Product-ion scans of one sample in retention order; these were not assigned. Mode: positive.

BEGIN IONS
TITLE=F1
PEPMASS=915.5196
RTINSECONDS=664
156.141 4
157.100 3
226.950 6
259.082 4
347.190 6
352.096 4
367.254 3
494.562 10
495.564 10
543.292 4
544.290 5
545.307 11
546.312 4
552.288 3
564.271 3
583.272 4
599.410 4
633.379 4
785.559 4
845.552 5
847.530 100
848.535 52
849.538 23
850.539 7
869.506 8
870.503 4
911.593 4
912.555 4
END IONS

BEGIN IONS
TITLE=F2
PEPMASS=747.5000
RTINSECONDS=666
123.113 1
151.089 1
202.058 1
243.085 2
299.198 1
309.241 1
313.273 1
333.266 1
350.235 1
353.277 1
491.271 1
493.199 1
493.274 10
494.276 2
495.290 3
496.305 2
497.285 2
517.267 1
644.498 1
693.467 1
709.377 7
710.384 3
712.406 1
731.406 1
743.576 2
745.486 8
745.606 1
747.500 100
END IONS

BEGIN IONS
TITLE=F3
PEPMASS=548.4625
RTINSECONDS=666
144.083 6
147.111 6
149.129 5
159.117 6
193.015 7
226.951 5
244.230 6
257.225 5
260.235 6
269.263 5
274.247 5
276.245 6
305.138 5
375.180 6
408.251 5
415.323 5
447.370 5
481.315 5
514.457 7
515.484 5
532.474 9
534.588 6
545.365 10
545.578 5
546.262 5
546.442 5
546.585 5
548.463 100
END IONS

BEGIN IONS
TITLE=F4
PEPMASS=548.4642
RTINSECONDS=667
142.931 3
155.058 2
165.013 3
166.163 3
168.008 2
169.046 2
173.128 2
194.014 3
213.053 3
223.152 3
258.241 2
274.257 3
291.151 2
315.159 2
360.703 2
437.868 3
464.511 3
480.411 4
481.389 2
513.217 3
518.982 3
519.325 2
532.477 4
534.471 3
545.252 2
545.370 4
545.451 2
548.461 100
END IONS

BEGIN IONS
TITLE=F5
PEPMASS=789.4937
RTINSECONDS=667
124.084 8
177.018 8
240.903 9
241.067 9
263.121 7
301.090 8
309.100 9
309.251 10
311.263 9
317.211 8
366.175 7
377.098 8
383.382 7
451.932 7
469.283 21
470.771 8
471.890 9
495.287 8
505.285 8
513.335 8
520.294 7
522.595 7
575.325 8
575.530 9
721.479 100
722.493 31
723.487 17
787.497 11
END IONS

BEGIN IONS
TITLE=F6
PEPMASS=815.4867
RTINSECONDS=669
121.097 3
243.207 3
259.070 3
285.236 5
390.323 3
447.292 3
469.274 16
470.276 10
494.292 4
497.311 4
519.288 11
520.300 4
648.412 3
681.410 5
728.852 3
745.477 5
747.497 100
748.503 69
749.508 18
750.499 3
769.477 8
770.480 6
803.507 3
811.552 6
812.559 12
813.475 3
813.551 7
813.652 7
END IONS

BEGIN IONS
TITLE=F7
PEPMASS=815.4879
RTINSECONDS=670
259.076 3
260.074 2
281.064 2
285.240 4
286.244 2
363.244 2
447.287 2
469.277 16
470.275 5
490.397 2
519.294 5
520.336 2
521.291 3
525.340 3
681.402 2
746.397 2
747.499 100
747.642 3
748.502 52
749.507 20
750.499 3
769.482 11
770.473 4
770.492 3
811.545 3
812.595 3
813.647 4
815.478 5
END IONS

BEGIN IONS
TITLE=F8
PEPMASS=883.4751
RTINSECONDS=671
181.155 11
237.131 12
285.239 16
469.277 16
471.281 10
488.222 12
515.242 16
532.248 18
548.242 13
549.254 33
560.234 10
591.257 40
592.260 15
607.242 10
608.248 21
609.271 73
610.272 27
611.275 10
669.407 10
737.512 11
747.501 100
748.500 49
749.518 17
794.505 11
827.553 10
880.580 17
881.490 12
881.606 14
END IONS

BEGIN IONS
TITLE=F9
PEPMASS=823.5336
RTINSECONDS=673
100.077 9
129.065 8
131.101 10
216.924 7
226.960 9
262.969 9
285.256 7
298.927 10
313.271 9
335.269 8
337.276 9
356.070 9
397.291 9
398.129 8
521.313 13
522.618 8
523.319 8
532.337 9
543.292 11
544.320 7
663.494 8
730.552 11
751.525 13
785.461 7
789.583 9
821.525 15
821.584 9
823.534 100
END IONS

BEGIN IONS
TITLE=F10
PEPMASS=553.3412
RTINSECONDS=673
109.098 5
226.250 5
243.210 10
247.238 4
254.289 5
260.235 5
272.265 5
276.276 4
301.178 5
310.278 6
345.147 4
431.678 5
441.218 4
442.217 8
493.055 4
494.449 7
497.278 100
498.284 27
499.284 10
505.274 5
509.547 4
514.462 7
515.311 4
516.566 4
520.591 5
532.467 15
533.472 11
550.627 4
END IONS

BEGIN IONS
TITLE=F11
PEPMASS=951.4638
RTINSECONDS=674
226.951 18
249.141 10
299.068 15
331.272 8
408.240 9
443.310 9
469.272 12
470.277 8
494.558 10
509.268 11
520.294 9
559.285 14
593.282 8
610.327 9
746.959 9
747.500 100
748.503 46
749.510 24
749.829 9
750.519 10
769.483 21
770.504 9
905.454 27
906.471 15
906.604 10
907.454 11
948.513 8
951.451 19
END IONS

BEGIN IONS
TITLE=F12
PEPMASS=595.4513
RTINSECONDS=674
171.061 8
181.072 6
190.120 8
226.954 6
254.282 6
285.253 8
291.122 5
331.290 7
371.209 7
393.287 6
441.210 6
441.275 7
483.734 5
497.280 100
497.359 7
497.404 6
497.543 6
498.277 20
499.274 7
500.289 7
535.459 6
553.333 11
553.464 11
565.578 7
579.450 6
591.848 6
593.496 9
595.453 29
END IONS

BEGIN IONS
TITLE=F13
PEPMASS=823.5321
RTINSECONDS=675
133.098 9
151.151 11
206.027 11
248.090 10
259.077 8
309.231 8
337.280 9
385.283 9
400.192 8
402.257 8
429.221 9
438.490 8
447.253 10
506.196 9
517.272 8
521.301 9
529.351 8
531.239 9
537.284 7
551.289 10
552.261 12
593.253 8
702.512 8
704.445 8
789.571 8
820.571 7
821.508 17
823.532 100
END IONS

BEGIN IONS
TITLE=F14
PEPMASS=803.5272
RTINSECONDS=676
186.042 1
226.949 1
239.239 1
243.082 2
313.275 2
329.224 1
476.333 1
477.339 1
493.281 1
495.568 1
497.310 18
498.312 6
499.316 1
515.267 1
516.266 2
522.603 1
547.285 2
548.285 1
549.302 1
566.890 1
787.520 1
788.524 1
799.534 7
799.688 1
800.542 8
801.545 4
801.612 1
803.532 100
END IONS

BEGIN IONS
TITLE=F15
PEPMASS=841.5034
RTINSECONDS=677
99.041 4
185.040 6
226.952 5
259.081 4
291.191 5
493.282 10
494.563 5
495.293 20
497.310 8
519.295 6
520.300 6
583.442 4
584.436 4
585.582 4
586.452 5
771.508 30
772.514 17
773.519 100
774.523 33
775.525 10
776.541 4
794.510 4
795.487 5
796.498 5
838.528 7
839.538 4
839.677 28
841.508 5
END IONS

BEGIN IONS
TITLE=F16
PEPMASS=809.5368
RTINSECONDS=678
95.088 7
134.109 8
146.119 7
171.064 11
239.240 12
243.082 8
313.277 10
349.224 8
374.921 8
385.266 8
497.313 15
498.309 9
549.309 13
595.323 8
663.488 7
665.514 7
742.568 11
745.483 9
747.504 38
770.420 8
774.514 8
792.570 8
805.546 25
806.546 50
806.739 11
807.554 29
807.774 8
809.536 100
END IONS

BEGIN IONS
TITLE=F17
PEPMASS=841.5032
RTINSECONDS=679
185.041 2
251.222 2
281.065 2
291.193 5
292.197 3
299.071 4
299.199 3
323.182 2
473.307 2
495.292 17
496.292 5
497.303 2
519.290 9
536.275 2
561.294 3
583.435 5
585.456 7
586.444 3
772.511 2
773.517 100
774.520 61
775.522 14
776.521 5
795.496 4
796.511 5
837.529 3
839.531 6
839.673 15
END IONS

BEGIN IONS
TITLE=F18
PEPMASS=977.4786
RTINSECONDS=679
139.109 9
158.962 14
226.947 9
226.978 8
279.194 10
299.076 14
312.195 12
362.926 9
459.266 9
494.562 19
495.292 17
518.285 8
519.286 19
520.278 11
535.281 12
559.282 24
633.200 10
668.399 9
772.501 9
773.518 100
774.521 48
775.517 28
795.498 21
842.504 10
931.476 29
932.480 18
933.504 14
975.709 10
END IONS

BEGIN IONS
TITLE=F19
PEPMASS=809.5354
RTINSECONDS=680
93.068 10
146.121 10
202.002 11
217.149 11
218.109 10
239.242 11
313.279 10
363.287 17
497.301 42
498.324 18
530.419 10
531.157 10
550.303 10
646.542 11
663.482 17
670.459 10
681.425 15
725.450 10
739.541 10
746.573 16
747.503 21
805.540 26
806.550 37
806.637 10
807.451 12
807.546 14
807.734 11
809.532 100
END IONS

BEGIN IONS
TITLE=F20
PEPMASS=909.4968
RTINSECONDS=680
243.083 3
322.213 5
473.317 5
494.565 11
495.293 7
497.296 6
511.239 4
519.296 7
537.224 8
554.917 4
581.214 11
582.219 4
587.254 5
599.223 3
631.251 14
632.256 11
633.254 5
686.426 4
772.508 5
773.518 100
774.519 47
774.630 4
775.521 12
776.548 4
906.747 5
907.544 4
907.618 6
907.694 4
END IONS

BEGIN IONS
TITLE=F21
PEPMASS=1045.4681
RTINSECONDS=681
158.964 11
226.950 13
241.071 9
279.188 10
376.320 9
381.197 10
410.209 13
430.915 22
494.566 30
495.295 9
495.559 10
560.290 9
625.527 11
747.518 9
771.513 13
773.518 100
774.520 38
775.520 12
776.568 13
777.560 14
795.492 8
810.487 9
876.664 8
877.448 8
906.797 9
999.464 15
1042.591 9
1043.791 10
END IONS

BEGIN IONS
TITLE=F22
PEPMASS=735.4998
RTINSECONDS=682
160.127 4
181.051 6
226.955 4
229.212 5
270.278 4
285.237 7
362.178 4
375.252 6
378.420 4
407.401 4
430.907 5
441.279 4
469.273 11
470.284 6
476.236 4
494.561 9
507.286 6
508.332 5
522.611 4
531.425 5
573.455 4
599.462 4
668.376 4
721.624 5
732.783 7
733.488 9
733.920 7
735.503 100
END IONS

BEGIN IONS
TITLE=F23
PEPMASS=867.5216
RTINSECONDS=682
193.154 3
235.138 3
243.131 3
259.078 5
321.239 4
323.193 3
337.285 4
519.292 10
520.248 3
520.292 5
521.311 27
522.314 7
547.340 3
553.311 3
559.297 6
735.499 5
797.514 6
798.533 6
799.533 100
800.539 83
801.539 18
802.553 5
804.547 3
821.531 4
822.529 4
863.577 4
865.605 6
865.679 12
END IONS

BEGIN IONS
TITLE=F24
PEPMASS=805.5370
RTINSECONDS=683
136.119 7
239.153 8
243.077 9
244.081 7
264.275 7
301.207 8
407.385 7
497.306 11
499.278 7
516.269 9
521.306 16
522.313 25
523.309 23
523.353 7
523.599 17
531.416 8
541.317 7
735.500 33
736.503 8
737.526 8
747.510 10
748.480 9
749.531 8
800.527 13
801.537 100
802.543 38
803.539 29
805.545 10
END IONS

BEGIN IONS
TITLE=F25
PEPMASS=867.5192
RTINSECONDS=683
260.082 3
323.196 3
335.252 2
519.290 9
520.292 4
521.307 9
522.307 5
562.312 2
799.531 100
800.535 56
801.536 16
821.514 4
822.516 5
864.543 2
865.676 3
867.518 4
END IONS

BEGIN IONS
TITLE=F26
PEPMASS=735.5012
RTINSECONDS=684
97.101 6
116.043 7
203.052 14
211.205 11
212.049 7
229.193 6
247.234 7
285.231 6
319.161 5
448.293 6
469.275 34
471.277 7
479.365 7
481.267 6
483.309 6
494.564 12
495.569 10
507.292 15
507.518 7
509.299 6
522.605 7
669.428 6
698.992 6
731.863 6
732.536 9
733.472 6
733.542 8
735.502 100
END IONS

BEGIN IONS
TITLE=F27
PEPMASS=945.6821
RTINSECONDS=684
164.916 4
190.125 4
226.957 4
232.914 4
309.283 5
361.169 4
370.109 5
405.132 5
408.283 4
470.280 4
480.538 4
494.575 7
525.460 4
530.449 10
545.229 5
566.907 4
579.329 5
600.282 4
658.427 4
691.670 4
713.367 5
715.022 4
755.590 5
816.495 4
905.457 5
941.746 10
943.659 6
945.681 100
END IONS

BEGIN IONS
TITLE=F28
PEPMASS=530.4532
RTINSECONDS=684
218.200 6
221.115 5
226.944 5
248.227 6
253.152 5
254.272 5
258.242 5
266.283 6
333.157 6
371.358 6
447.416 6
450.951 5
489.471 6
502.458 5
508.895 7
510.483 9
527.488 5
528.549 18
530.452 100
END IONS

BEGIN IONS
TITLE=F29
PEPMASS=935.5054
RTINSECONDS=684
90.979 4
132.092 4
226.948 5
243.081 3
245.107 3
323.199 3
341.227 3
402.448 4
439.499 3
498.229 3
520.310 3
521.306 3
522.323 5
523.316 3
523.611 4
562.301 3
735.501 4
799.531 100
799.656 6
800.373 3
800.534 54
800.626 3
801.533 18
802.545 4
804.297 3
931.643 3
933.581 5
933.692 3
END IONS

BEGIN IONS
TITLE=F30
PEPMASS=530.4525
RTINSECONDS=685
138.141 9
226.952 5
237.253 7
262.251 10
266.275 7
284.294 15
292.951 8
486.156 6
510.495 16
511.486 11
514.454 6
523.964 7
528.040 9
528.406 8
528.500 18
528.545 10
528.818 6
530.449 100
END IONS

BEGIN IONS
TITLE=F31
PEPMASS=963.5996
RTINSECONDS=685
126.032 3
256.163 3
313.271 3
348.292 3
353.213 3
356.290 3
357.114 4
361.259 3
363.240 3
378.235 3
441.294 3
548.398 3
551.432 3
562.144 3
659.355 16
660.365 4
674.958 3
682.419 3
707.371 7
708.344 6
708.547 3
799.533 12
800.532 5
801.557 9
827.576 3
897.669 3
961.719 4
963.599 100
END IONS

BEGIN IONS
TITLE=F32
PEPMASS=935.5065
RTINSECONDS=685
91.038 4
101.025 4
158.961 5
188.145 4
341.245 3
371.181 4
442.302 4
494.551 4
520.304 3
521.309 9
522.300 5
541.257 4
591.478 4
596.250 4
603.333 3
635.873 4
734.558 4
797.521 5
798.517 4
799.530 100
799.966 5
800.531 55
801.536 18
889.482 4
931.660 6
933.558 5
933.615 6
933.699 5
END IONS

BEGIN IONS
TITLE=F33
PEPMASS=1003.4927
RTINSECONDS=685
158.960 17
226.951 14
249.215 9
277.144 9
285.249 8
299.122 9
313.268 9
375.249 9
495.567 8
508.534 9
519.281 13
521.304 13
559.283 16
584.456 9
712.548 8
736.500 8
773.505 9
797.485 11
799.529 100
800.530 70
801.525 11
822.513 9
823.533 8
868.523 20
957.478 25
959.500 16
1000.695 12
1001.787 9
END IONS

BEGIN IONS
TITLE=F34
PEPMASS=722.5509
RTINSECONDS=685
117.070 10
149.128 10
202.125 11
208.140 9
211.198 10
221.908 10
229.210 9
259.234 9
285.244 21
411.357 9
449.287 9
491.088 10
496.244 11
497.340 10
534.274 11
559.222 10
566.437 9
650.419 10
652.442 14
685.141 12
685.427 35
686.423 19
692.439 9
718.825 13
719.419 22
719.833 13
721.047 9
722.549 100
END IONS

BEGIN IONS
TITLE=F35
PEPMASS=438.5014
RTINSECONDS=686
175.067 74
228.747 100
228.958 64
237.159 64
265.327 95
357.239 62
438.495 69
END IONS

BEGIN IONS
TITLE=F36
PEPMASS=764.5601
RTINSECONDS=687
178.125 37
226.998 68
237.267 43
292.169 35
311.320 44
430.999 38
435.399 41
443.356 35
469.373 36
506.369 40
506.521 37
522.703 78
560.575 35
601.385 41
602.645 54
676.157 46
677.349 36
723.496 36
746.662 53
760.845 53
761.596 43
761.612 35
761.631 64
761.682 100
761.733 50
762.668 70
762.682 83
763.016 36
END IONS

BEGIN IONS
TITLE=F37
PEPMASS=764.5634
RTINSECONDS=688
156.073 42
218.971 43
219.054 52
237.194 42
251.247 40
287.298 52
303.253 42
309.304 48
376.326 45
431.003 50
439.139 43
443.372 51
463.340 47
482.405 56
494.675 76
502.044 44
508.699 43
521.406 47
522.710 62
552.384 44
586.630 68
594.563 43
662.851 41
677.612 45
698.686 41
761.659 62
762.534 41
762.669 100
END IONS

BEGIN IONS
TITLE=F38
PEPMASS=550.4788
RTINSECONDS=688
159.001 46
182.224 34
191.221 41
226.993 35
263.318 40
280.279 30
295.219 34
296.253 38
312.350 37
325.394 37
361.394 33
366.978 32
427.969 37
497.434 42
499.390 35
508.380 34
513.428 44
532.652 40
534.606 33
535.622 28
547.552 48
547.953 31
548.463 41
548.515 70
548.579 100
548.866 40
END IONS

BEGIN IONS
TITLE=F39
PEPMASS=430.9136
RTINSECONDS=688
157.981 8
158.997 22
159.021 9
175.152 8
177.006 8
177.144 12
184.926 11
205.166 10
226.999 100
247.181 10
293.693 8
311.364 7
320.937 11
345.202 11
363.012 7
363.281 9
428.403 16
429.384 11
END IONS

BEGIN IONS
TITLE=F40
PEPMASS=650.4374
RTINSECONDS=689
109.128 30
134.118 29
135.151 29
142.974 28
162.134 22
190.130 25
231.127 31
249.225 26
270.328 22
303.249 26
363.006 31
379.274 22
395.291 25
396.329 22
436.290 22
493.668 24
559.989 23
561.516 22
582.587 22
588.547 22
605.522 26
613.047 24
619.988 26
634.804 29
647.569 100
647.648 28
648.531 50
648.670 24
END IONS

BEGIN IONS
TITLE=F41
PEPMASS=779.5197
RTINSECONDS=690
135.117 5
146.051 5
186.044 7
231.172 5
244.087 8
313.270 5
351.227 6
361.270 5
408.369 6
494.568 8
497.300 9
498.309 14
499.310 17
500.316 7
518.284 11
519.282 9
519.348 5
520.292 5
524.208 5
608.390 5
734.501 5
743.553 5
774.515 6
775.525 100
776.523 60
777.523 14
777.706 5
779.521 13
END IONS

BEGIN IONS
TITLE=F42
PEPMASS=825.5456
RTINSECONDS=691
149.133 3
229.075 3
235.207 3
240.088 3
287.172 3
300.249 3
321.173 3
335.262 3
497.301 4
512.150 3
519.294 7
520.299 3
535.290 3
547.327 23
548.322 3
586.481 3
735.183 3
757.596 4
759.517 4
761.523 5
821.506 3
821.549 3
822.525 3
822.567 4
822.807 4
823.533 8
823.683 4
825.546 100
END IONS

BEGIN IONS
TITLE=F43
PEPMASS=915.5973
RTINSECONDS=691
163.111 11
320.182 9
321.244 12
362.926 14
494.565 22
495.561 19
522.597 12
545.300 13
631.327 14
657.350 10
736.522 10
773.515 13
775.515 20
776.505 10
779.568 9
784.574 14
785.570 9
848.521 10
849.547 57
850.541 28
851.546 28
869.632 10
911.557 18
911.691 20
913.580 100
913.673 15
913.951 11
915.594 67
END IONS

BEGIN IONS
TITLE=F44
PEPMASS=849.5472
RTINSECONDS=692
127.039 2
129.062 1
167.997 1
186.046 1
226.953 2
243.081 3
269.229 1
313.271 2
315.120 1
494.559 1
523.313 2
545.305 34
545.446 2
546.308 10
547.309 3
592.489 1
631.730 1
650.431 2
660.516 1
781.435 1
785.578 2
845.686 2
846.561 2
846.671 1
847.536 2
847.624 3
847.707 2
849.542 100
END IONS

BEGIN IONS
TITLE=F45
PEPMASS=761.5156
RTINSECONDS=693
165.082 3
212.208 4
225.226 3
235.118 3
243.088 3
293.243 3
297.949 3
309.236 3
444.272 3
447.289 3
469.275 9
478.245 3
483.288 6
484.299 6
519.287 9
522.595 5
533.309 6
597.436 3
600.556 5
601.561 3
602.497 3
621.424 3
656.873 3
691.558 3
756.587 3
758.950 3
759.602 6
761.512 100
END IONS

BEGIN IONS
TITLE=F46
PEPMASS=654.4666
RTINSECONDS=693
149.128 6
178.097 6
324.369 6
342.245 8
364.246 6
375.222 8
375.291 6
380.309 6
395.185 8
397.210 7
437.347 6
449.894 6
494.578 7
516.554 8
560.385 6
586.479 100
587.478 38
588.483 13
589.489 6
608.445 7
609.508 7
612.411 6
614.461 7
619.430 8
619.853 6
650.426 11
651.431 12
652.431 12
END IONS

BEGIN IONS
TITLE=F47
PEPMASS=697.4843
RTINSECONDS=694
127.038 2
145.050 2
158.963 4
183.174 2
201.183 2
226.953 3
230.210 2
243.084 3
257.207 4
258.217 3
279.921 2
285.241 3
313.273 2
419.285 2
430.916 2
441.245 7
442.248 2
447.290 3
469.274 20
470.281 8
497.312 8
498.308 2
498.895 2
560.625 2
649.431 2
695.482 3
695.577 3
697.487 100
END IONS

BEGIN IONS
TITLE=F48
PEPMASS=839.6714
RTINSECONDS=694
158.958 7
211.107 6
226.953 15
291.197 14
294.941 9
469.271 7
497.309 9
517.275 12
549.483 7
583.434 8
585.449 23
586.452 13
587.473 8
634.879 7
684.474 7
771.500 11
773.516 100
774.525 25
775.527 19
796.505 8
835.549 8
836.473 7
836.520 8
836.672 8
837.484 12
837.561 19
837.670 12
839.676 84
END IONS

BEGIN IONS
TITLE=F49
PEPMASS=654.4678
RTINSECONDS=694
219.105 8
235.138 8
252.031 7
282.320 8
300.295 7
395.196 7
450.404 9
552.384 7
572.460 7
578.953 10
585.403 7
586.481 100
587.485 72
608.471 7
615.009 7
616.846 8
619.375 13
619.868 7
637.491 9
650.441 7
650.893 8
651.449 20
651.503 11
651.670 7
652.452 15
652.875 7
652.908 7
654.473 12
END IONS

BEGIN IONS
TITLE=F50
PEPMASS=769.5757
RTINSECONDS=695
137.129 12
226.950 34
243.087 27
313.279 24
314.278 31
333.245 15
339.289 34
430.902 14
430.930 14
491.260 65
492.269 20
495.293 19
497.309 59
498.317 21
517.273 29
518.274 16
519.281 15
523.325 15
524.337 15
545.309 13
697.492 23
698.488 28
699.493 28
765.565 69
766.570 29
767.483 13
767.573 15
769.579 100
END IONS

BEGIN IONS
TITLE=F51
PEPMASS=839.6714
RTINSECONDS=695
119.087 8
226.953 9
291.191 28
294.937 6
362.933 11
430.920 8
523.373 8
545.305 8
583.434 10
584.443 12
585.452 21
586.462 8
702.849 8
771.493 11
772.503 8
773.522 85
774.527 60
775.526 11
776.566 8
791.889 7
835.572 7
836.549 12
836.614 7
836.639 7
837.484 14
837.558 12
837.611 19
839.680 100
END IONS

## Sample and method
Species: Cyanobacteria
Mass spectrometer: maXis
Preparation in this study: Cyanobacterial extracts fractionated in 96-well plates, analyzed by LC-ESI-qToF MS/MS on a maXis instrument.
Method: LC-ESI-qToF MS/MS, maXis
Project: Cyanobacteria
Accession: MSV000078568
